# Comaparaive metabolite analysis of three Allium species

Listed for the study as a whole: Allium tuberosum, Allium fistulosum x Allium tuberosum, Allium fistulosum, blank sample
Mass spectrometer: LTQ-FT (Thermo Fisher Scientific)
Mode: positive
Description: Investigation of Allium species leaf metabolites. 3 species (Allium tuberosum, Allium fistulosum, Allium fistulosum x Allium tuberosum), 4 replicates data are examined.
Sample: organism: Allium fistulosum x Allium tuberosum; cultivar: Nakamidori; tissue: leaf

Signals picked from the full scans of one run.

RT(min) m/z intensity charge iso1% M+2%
10.08 250.991 2.7e4 - - -
10.16 274.007 2.1e4 - - -
10.24 378.039 2.9e4 - - -
10.24 811.378 1.7e4 - - -
10.27 269.812 1.9e4 - - -
10.27 612.207 1.7e4 - - -
10.32 222.061 1.9e4 - - -
10.40 332.978 2.6e4 - - -
10.40 379.001 1.9e4 - - -
10.40 540.612 1.8e4 - - -
10.43 235.181 1.2e5 - - -
10.43 333.986 3.7e4 - - -
10.43 287.980 2.2e4 - - -
10.45 380.032 7.9e4 - - -
10.45 875.947 4.5e4 1 35 -
10.45 906.428 4.1e4 1 61 -
10.45 195.088 3.3e4 - - -
10.45 374.108 2.8e4 - - -
10.45 801.308 2.5e4 - - -
10.45 436.985 2.1e4 - - -
10.48 235.180 1.2e5 - - -
10.48 823.035 1.2e5 1 20 -
10.48 630.000 1.1e5 - - -
10.48 402.088 7.3e4 - - -
10.48 249.206 3.9e4 - - -
10.48 604.048 3.5e4 - - -
10.48 409.019 3.2e4 - - -
10.48 700.061 3.0e4 - - -
10.48 822.027 2.7e4 - - -
10.48 230.990 2.6e4 - - -
10.48 1067.973 2.5e4 - - -
10.48 786.142 2.3e4 - - -
10.48 385.061 2.3e4 - - -
10.48 647.026 2.0e4 - - -
10.48 1066.965 1.9e4 - - -
10.51 1206.082 5.1e4 - - -
10.51 646.067 2.6e4 - - -
10.51 234.061 2.5e4 - - -
10.51 423.017 2.4e4 - - -
10.51 599.058 2.2e4 - - -
10.51 601.046 2.0e4 - - -
10.51 727.976 2.0e4 - - -
10.51 521.034 1.9e4 - - -
10.54 256.139 5.3e4 - - -
10.54 647.075 4.4e4 - - -
10.54 676.078 3.2e4 - - -
10.54 677.086 2.6e4 - - -
10.54 448.166 2.4e4 - - -
10.54 376.042 2.4e4 - - -
10.54 182.081 2.0e4 - - -
10.56 239.112 7.9e4 - - -
10.56 485.059 5.2e4 - - -
10.56 906.930 4.0e4 2 63 -
10.56 484.051 3.0e4 - - -
10.59 235.180 1.2e5 1 16 -
10.59 329.007 8.0e4 - - -
10.59 455.048 2.2e4 - - -
10.64 235.181 1.1e5 1 17 -
10.67 294.264 2.1e4 - - -
10.78 266.232 2.9e4 - - -
10.81 195.088 2.3e4 - - -
10.81 540.612 2.2e4 - - -
10.81 182.081 2.0e4 - - -
10.87 274.006 2.3e4 - - -
10.95 249.206 3.5e4 - - -
10.98 224.012 2.8e4 - - -
10.98 370.073 2.3e4 - - -
11.06 274.006 2.7e4 - - -
11.08 235.180 1.1e5 - - -
11.11 182.081 1.9e4 - - -
11.14 235.181 1.0e5 - - -
11.14 332.134 8.8e4 1 19 -
11.14 609.289 4.0e4 - - -
11.16 609.258 2.3e4 - - -
11.16 389.111 1.8e4 - - -
11.19 195.088 2.9e4 - - -
11.22 810.934 2.2e4 - - -
11.24 250.991 1.8e4 - - -
11.27 193.554 2.3e4 - - -
11.36 455.048 2.8e4 - - -
11.36 810.432 2.5e4 1 43 -
11.36 308.018 2.4e4 - - -
11.39 209.102 8.0e4 - - -
11.39 226.128 5.7e4 - - -
11.39 810.399 3.5e4 - - -
11.42 235.180 1.1e5 - - -
11.42 193.554 5.3e4 - - -
11.42 350.053 4.5e4 - - -
11.42 441.155 2.0e4 - - -
11.42 470.114 1.6e4 - - -
11.42 604.130 1.5e4 - - -
11.45 277.088 1.0e5 2 22 -
11.45 547.700 1.0e5 - - -
11.45 678.203 9.4e4 1 38 -
11.45 417.197 9.2e4 - - -
11.45 756.298 8.9e4 2 62 -
11.45 652.251 8.2e4 2 56 -
11.45 662.135 8.0e4 1 32 -
11.45 226.129 6.1e4 - - -
11.45 540.170 5.6e4 2 51 -
